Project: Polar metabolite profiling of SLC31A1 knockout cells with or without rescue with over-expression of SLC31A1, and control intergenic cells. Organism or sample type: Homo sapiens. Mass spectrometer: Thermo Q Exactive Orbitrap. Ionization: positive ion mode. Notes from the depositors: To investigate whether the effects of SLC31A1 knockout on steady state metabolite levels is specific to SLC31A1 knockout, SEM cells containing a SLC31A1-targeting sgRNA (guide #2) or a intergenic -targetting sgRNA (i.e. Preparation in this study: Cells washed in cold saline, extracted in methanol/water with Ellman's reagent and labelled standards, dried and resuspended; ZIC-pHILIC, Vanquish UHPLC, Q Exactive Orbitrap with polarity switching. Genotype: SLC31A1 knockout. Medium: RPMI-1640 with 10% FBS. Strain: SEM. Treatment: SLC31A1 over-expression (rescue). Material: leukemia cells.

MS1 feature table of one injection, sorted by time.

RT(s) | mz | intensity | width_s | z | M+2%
493 | 212.103 | 7.6e5 | 18 | - | -
493 | 222.097 | 5.1e5 | 18 | - | -
493 | 235.913 | 3.8e5 | 53 | - | -
493 | 355.234 | 3.2e5 | 19 | - | -
493 | 291.118 | 2.8e5 | 57 | - | -
493 | 303.137 | 2.7e5 | 29 | - | -
493 | 288.167 | 1.6e5 | 8 | - | -
495 | 244.129 | 1.6e6 | 16 | 1 | -
495 | 209.003 | 4.1e5 | 26 | - | -
495 | 103.955 | 2.2e5 | 53 | - | -
496 | 242.077 | 1.0e6 | 27 | - | -
496 | 186.087 | 4.1e5 | 38 | - | -
496 | 233.149 | 3.1e5 | 24 | - | -
496 | 202.082 | 2.3e5 | 34 | - | -
496 | 171.070 | 1.7e5 | 8 | - | -
498 | 154.043 | 2.3e6 | 13 | - | -
498 | 162.076 | 1.8e6 | 38 | 1 | 6
498 | 123.055 | 1.5e6 | 21 | - | -
498 | 171.064 | 1.1e6 | 13 | - | -
498 | 174.063 | 1.0e6 | 13 | - | -
498 | 188.035 | 6.4e5 | 11 | - | -
498 | 231.145 | 5.5e5 | 18 | - | -
498 | 106.090 | 5.5e5 | 19 | - | -
498 | 194.049 | 5.2e5 | 13 | - | -
498 | 106.083 | 4.8e5 | 13 | - | -
498 | 145.985 | 4.3e5 | 51 | - | -
498 | 106.089 | 3.5e5 | 21 | - | -
498 | 203.054 | 3.2e5 | 16 | - | -
498 | 128.107 | 3.2e5 | 112 | - | -
498 | 147.984 | 2.4e5 | 50 | - | -
498 | 287.135 | 2.3e5 | 16 | - | -
498 | 246.181 | 2.2e5 | 11 | - | -
498 | 247.079 | 1.9e5 | 16 | - | -
499 | 211.071 | 1.3e6 | 14 | 1 | -
499 | 236.150 | 1.3e6 | 16 | 2 | -
499 | 247.129 | 1.0e6 | 16 | - | -
499 | 306.130 | 7.8e5 | 16 | - | -
499 | 247.030 | 3.9e5 | 10 | - | -
499 | 74.024 | 2.9e5 | 16 | - | -
499 | 167.053 | 2.6e5 | 13 | - | -
499 | 77.027 | 2.4e5 | 11 | - | -
499 | 173.065 | 2.2e5 | 21 | - | -
499 | 471.293 | 2.0e5 | 13 | - | -
499 | 184.144 | 1.9e5 | 24 | - | -
499 | 317.145 | 1.9e5 | 13 | - | -
499 | 75.026 | 1.8e5 | 14 | - | -
501 | 130.159 | 2.0e6 | 72 | - | -
501 | 123.040 | 1.1e6 | 81 | - | -
501 | 184.064 | 1.1e6 | 16 | 1 | -
501 | 167.081 | 9.9e5 | 13 | - | -
501 | 164.067 | 7.4e5 | 66 | - | -
501 | 241.082 | 5.3e5 | 21 | - | -
501 | 279.119 | 4.6e5 | 18 | - | -
501 | 224.113 | 3.7e5 | 13 | - | -
501 | 229.062 | 3.0e5 | 13 | - | -
501 | 181.058 | 2.6e5 | 8 | - | -
501 | 329.022 | 2.5e5 | 10 | - | -
501 | 243.097 | 2.3e5 | 69 | - | -
501 | 281.043 | 2.2e5 | 11 | - | -
501 | 107.065 | 2.1e5 | 10 | - | -
501 | 385.017 | 1.9e5 | 8 | - | -
501 | 300.165 | 1.7e5 | 10 | - | -
503 | 307.040 | 1.3e6 | 13 | - | -
503 | 106.083 | 6.5e5 | 10 | - | -
503 | 203.075 | 5.9e5 | 21 | - | -
503 | 203.058 | 5.7e5 | 11 | - | -
503 | 306.044 | 3.6e5 | 11 | - | -
503 | 107.083 | 3.5e5 | 18 | - | -
503 | 197.092 | 3.3e5 | 19 | - | -
503 | 276.119 | 2.8e5 | 27 | - | -
503 | 185.046 | 2.7e5 | 8 | - | -
503 | 254.113 | 2.5e5 | 6 | - | -
503 | 273.254 | 1.9e5 | 51 | - | -
503 | 138.055 | 1.7e5 | 16 | - | -
504 | 344.091 | 2.1e6 | 13 | 1 | -
504 | 186.076 | 1.4e6 | 13 | - | -
504 | 121.040 | 1.2e6 | 13 | - | -
504 | 158.154 | 9.3e5 | 139 | - | -
504 | 140.071 | 6.1e5 | 11 | - | -
504 | 361.208 | 6.0e5 | 18 | - | -
504 | 109.040 | 4.9e5 | 13 | - | -
504 | 406.132 | 4.8e5 | 25 | - | -
504 | 151.050 | 4.1e5 | 13 | - | -
504 | 186.052 | 3.5e5 | 24 | - | -
504 | 241.022 | 2.4e5 | 11 | - | -
504 | 106.116 | 2.0e5 | 11 | - | -
506 | 203.102 | 2.0e6 | 17 | - | -
506 | 139.050 | 1.5e6 | 22 | - | -
506 | 168.077 | 1.4e6 | 27 | - | -
506 | 169.061 | 1.1e6 | 14 | - | -
506 | 216.050 | 7.4e5 | 11 | - | -
506 | 245.113 | 7.0e5 | 21 | - | -
506 | 177.088 | 6.9e5 | 17 | - | -
506 | 204.063 | 6.4e5 | 21 | - | -
506 | 203.076 | 6.2e5 | 16 | - | -
506 | 149.034 | 5.5e5 | 14 | - | -
506 | 98.984 | 5.4e5 | 11 | - | -
506 | 180.087 | 4.6e5 | 32 | - | -
506 | 347.017 | 2.8e5 | 11 | - | -
506 | 291.022 | 2.7e5 | 11 | - | -
